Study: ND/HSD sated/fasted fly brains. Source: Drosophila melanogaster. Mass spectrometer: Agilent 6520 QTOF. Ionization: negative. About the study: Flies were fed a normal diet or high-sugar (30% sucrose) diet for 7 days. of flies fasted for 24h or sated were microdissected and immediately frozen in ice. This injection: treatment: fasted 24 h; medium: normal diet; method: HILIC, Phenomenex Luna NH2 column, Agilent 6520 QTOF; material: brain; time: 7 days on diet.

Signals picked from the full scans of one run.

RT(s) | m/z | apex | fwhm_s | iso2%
1122 | 729.341 | 6.9e2 | 6 | -
1123 | 255.233 | 1.2e3 | 28 | -
1123 | 203.069 | 1.1e3 | 5 | -
1124 | 293.893 | 1.5e3 | 7 | -
1124 | 376.140 | 1.5e3 | 7 | -
1124 | 366.987 | 1.3e3 | 11 | -
1124 | 473.850 | 1.0e3 | 7 | -
1124 | 440.873 | 1.0e3 | 14 | -
1124 | 578.816 | 8.8e2 | 31 | -
1124 | 461.186 | 6.9e2 | 5 | -
1125 | 395.867 | 1.7e3 | 13 | -
1125 | 412.825 | 1.4e3 | 56 | -
1125 | 414.872 | 1.4e3 | 13 | -
1125 | 164.011 | 1.3e3 | 11 | -
1125 | 456.832 | 1.3e3 | 16 | -
1125 | 518.848 | 1.0e3 | 26 | -
1125 | 257.925 | 9.4e2 | 45 | -
1125 | 150.933 | 8.3e2 | 5 | -
1125 | 360.143 | 7.4e2 | 4 | -
1125 | 311.022 | 6.9e2 | 8 | -
1125 | 457.832 | 6.6e2 | 22 | -
1126 | 335.901 | 1.6e3 | 53 | -
1126 | 473.845 | 7.0e2 | 29 | -
1127 | 261.073 | 2.3e3 | 9 | -
1127 | 503.959 | 1.9e3 | 12 | -
1127 | 137.935 | 8.1e2 | 12 | -
1129 | 381.961 | 7.6e2 | 7 | -
1130 | 691.976 | 7.2e2 | 19 | -
1131 | 144.066 | 1.1e3 | 9 | -
1131 | 305.081 | 7.6e2 | 7 | -
1131 | 254.907 | 7.1e2 | 15 | -
1131 | 128.037 | 6.8e2 | 6 | -
1132 | 155.947 | 2.1e3 | 38 | -
1132 | 134.972 | 1.3e3 | 8 | -
1132 | 393.051 | 8.3e2 | 5 | -
1133 | 59.015 | 1.9e3 | 9 | -
1133 | 218.004 | 1.2e3 | 8 | -
1133 | 58.031 | 1.1e3 | 6 | -
1133 | 152.930 | 8.7e2 | 12 | -
1133 | 175.165 | 8.4e2 | 6 | -
1133 | 122.967 | 8.1e2 | 13 | -
1133 | 70.030 | 7.2e2 | 9 | -
1134 | 387.043 | 1.6e3 | 5 | -
1134 | 132.935 | 1.5e3 | 14 | -
1134 | 369.985 | 1.5e3 | 10 | -
1134 | 255.231 | 1.2e3 | 5 | -
1134 | 176.927 | 1.1e3 | 11 | -
1134 | 1002.920 | 9.6e2 | 40 | -
1134 | 385.961 | 8.4e2 | 8 | -
1134 | 186.975 | 7.7e2 | 10 | -
1135 | 194.938 | 2.4e3 | 11 | -
1135 | 98.952 | 1.0e3 | 7 | -
1135 | 278.016 | 9.6e2 | 8 | -
1137 | 156.947 | 1.9e3 | 29 | -
1137 | 425.982 | 1.0e3 | 15 | -
1137 | 114.927 | 6.7e2 | 8 | -
1138 | 956.975 | 8.9e2 | 25 | -
1141 | 115.084 | 8.3e2 | 8 | -
1142 | 194.949 | 2.4e3 | 12 | -
1142 | 240.016 | 1.8e3 | 8 | -
1142 | 157.132 | 1.4e3 | 10 | -
1142 | 136.034 | 1.4e3 | 9 | -
1142 | 466.959 | 1.2e3 | 7 | -
1142 | 98.961 | 1.1e3 | 7 | -
1142 | 141.023 | 1.0e3 | 9 | -
1142 | 187.107 | 9.6e2 | 8 | -
1142 | 176.941 | 9.3e2 | 10 | -
1142 | 171.149 | 9.0e2 | 12 | -
1142 | 344.016 | 8.5e2 | 7 | -
1142 | 254.967 | 7.9e2 | 12 | -
1142 | 534.811 | 7.2e2 | 9 | -
1143 | 1030.013 | 1.1e3 | 14 | -
1143 | 691.987 | 8.8e2 | 12 | -
1144 | 156.958 | 2.0e3 | 10 | -
1144 | 335.913 | 1.4e3 | 11 | -
1144 | 396.963 | 1.2e3 | 9 | -
1144 | 270.890 | 1.0e3 | 11 | -
1144 | 143.120 | 7.5e2 | 11 | -
1144 | 77.048 | 6.8e2 | 7 | -
1144 | 283.273 | 6.7e2 | 13 | -
1145 | 314.975 | 9.3e2 | 9 | -
1145 | 456.845 | 8.2e2 | 7 | -
1146 | 192.914 | 1.2e3 | 9 | -
1147 | 193.993 | 1.3e3 | 8 | -
1147 | 351.019 | 1.3e3 | 8 | -
1147 | 524.978 | 8.4e2 | 8 | -
1147 | 198.968 | 7.3e2 | 11 | -
1148 | 229.025 | 2.3e3 | 5 | -
1148 | 135.039 | 1.4e3 | 6 | -
1148 | 480.972 | 1.4e3 | 9 | -
1148 | 171.017 | 1.3e3 | 10 | -
1148 | 516.995 | 1.1e3 | 6 | -
1148 | 269.026 | 1.0e3 | 5 | -
1148 | 553.080 | 9.1e2 | 8 | -
1148 | 134.984 | 9.0e2 | 12 | -
1148 | 172.014 | 8.8e2 | 5 | -
1148 | 317.993 | 8.1e2 | 10 | -
1148 | 337.002 | 7.7e2 | 6 | -
1148 | 326.971 | 7.1e2 | 6 | -
1149 | 576.960 | 1.5e3 | 9 | -
1149 | 188.971 | 1.4e3 | 8 | -
1149 | 428.995 | 1.4e3 | 11 | -
1149 | 267.058 | 1.2e3 | 10 | -
1149 | 347.013 | 1.2e3 | 8 | -
1149 | 500.977 | 8.7e2 | 4 | -
1149 | 260.927 | 7.8e2 | 12 | -
1149 | 506.970 | 7.8e2 | 8 | -
1149 | 488.966 | 7.6e2 | 11 | -
1149 | 287.036 | 6.9e2 | 9 | -
1150 | 266.949 | 2.4e3 | 8 | -
1150 | 307.006 | 1.9e3 | 10 | -
1150 | 347.018 | 1.2e3 | 8 | -
1150 | 594.970 | 9.4e2 | 8 | -
1150 | 112.947 | 7.4e2 | 8 | -
1150 | 254.914 | 7.1e2 | 17 | -
1150 | 499.977 | 7.0e2 | 9 | -
1150 | 414.984 | 6.7e2 | 9 | -
1151 | 257.935 | 1.1e3 | 14 | -
1151 | 558.950 | 7.7e2 | 10 | -
1152 | 326.919 | 1.4e3 | 6 | -
1152 | 370.881 | 1.3e3 | 13 | -
1153 | 306.081 | 1.5e3 | 17 | -
1153 | 518.862 | 8.6e2 | 8 | -
1153 | 272.890 | 8.5e2 | 9 | -
1153 | 259.930 | 7.6e2 | 14 | -
1153 | 312.909 | 7.4e2 | 14 | -
1154 | 98.956 | 9.5e2 | 13 | -
1154 | 192.909 | 9.2e2 | 5 | -
1154 | 426.889 | 6.7e2 | 8 | -
1155 | 194.942 | 2.3e3 | 18 | -
1155 | 291.088 | 1.5e3 | 5 | -
1155 | 426.085 | 1.4e3 | 6 | -
1155 | 534.810 | 1.3e3 | 14 | -
1155 | 348.912 | 1.3e3 | 9 | -
1155 | 398.866 | 1.2e3 | 13 | -
1155 | 447.065 | 1.1e3 | 11 | -
1155 | 255.236 | 1.0e3 | 6 | -
1155 | 430.844 | 9.4e2 | 16 | -
1155 | 115.008 | 9.1e2 | 7 | -
1155 | 150.939 | 6.8e2 | 7 | -
1155 | 134.977 | 6.8e2 | 10 | -
1156 | 116.966 | 2.2e3 | 7 | -
1156 | 274.892 | 1.8e3 | 5 | -
1156 | 397.870 | 1.5e3 | 14 | -
1156 | 252.916 | 1.2e3 | 5 | -
1156 | 427.084 | 8.7e2 | 10 | -
1156 | 143.115 | 8.2e2 | 7 | -
1156 | 133.019 | 8.0e2 | 5 | -
1156 | 118.947 | 7.4e2 | 5 | -
1156 | 644.031 | 6.7e2 | 7 | -
1157 | 155.949 | 2.3e3 | 14 | -
1157 | 370.871 | 1.8e3 | 12 | -
1157 | 395.870 | 1.3e3 | 14 | -
1157 | 414.873 | 1.3e3 | 12 | -
1157 | 440.877 | 1.2e3 | 14 | -
1157 | 318.890 | 7.0e2 | 6 | -
1158 | 337.901 | 2.0e3 | 22 | -
1158 | 426.884 | 9.6e2 | 7 | -
1158 | 578.817 | 8.0e2 | 26 | -
1159 | 233.925 | 1.9e3 | 13 | -
1159 | 444.905 | 1.3e3 | 8 | -
1159 | 176.047 | 8.7e2 | 12 | -
1159 | 171.140 | 7.1e2 | 16 | -
1159 | 134.974 | 6.9e2 | 13 | -
1159 | 122.969 | 6.8e2 | 12 | -
1160 | 366.927 | 2.1e3 | 10 | -
1160 | 210.923 | 1.7e3 | 8 | -
1160 | 198.955 | 1.4e3 | 5 | -
1160 | 338.898 | 1.3e3 | 10 | -
1160 | 587.031 | 9.6e2 | 7 | -
1160 | 257.928 | 9.3e2 | 13 | -
1160 | 364.892 | 7.5e2 | 12 | -
1160 | 430.837 | 6.7e2 | 8 | -
1161 | 340.932 | 1.7e3 | 8 | -
1161 | 270.936 | 9.8e2 | 9 | -
1161 | 137.937 | 7.4e2 | 12 | -
1161 | 88.990 | 6.6e2 | 7 | -
1162 | 418.909 | 1.0e3 | 9 | -
1162 | 283.266 | 7.6e2 | 12 | -
1162 | 59.016 | 6.7e2 | 11 | -
1163 | 171.068 | 1.5e3 | 6 | -
1163 | 440.872 | 7.9e2 | 9 | -
1164 | 138.941 | 1.1e3 | 16 | -
1164 | 114.930 | 7.1e2 | 14 | -
1165 | 248.973 | 1.1e3 | 18 | -
1165 | 132.937 | 1.0e3 | 13 | -
1165 | 312.903 | 8.7e2 | 12 | -
1165 | 457.050 | 7.6e2 | 7 | -
1166 | 173.958 | 2.2e3 | 11 | -
1166 | 156.946 | 1.7e3 | 13 | -
1166 | 194.939 | 1.5e3 | 5 | -
1166 | 275.091 | 1.5e3 | 4 | -
1166 | 664.122 | 6.6e2 | 7 | -
1167 | 784.148 | 1.9e3 | 8 | -
1167 | 561.978 | 1.6e3 | 5 | -
1167 | 657.964 | 1.3e3 | 4 | -
1167 | 143.111 | 7.3e2 | 14 | -
1167 | 595.004 | 7.0e2 | 4 | -
1167 | 605.987 | 6.7e2 | 6 | -
1168 | 294.883 | 1.6e3 | 4 | -
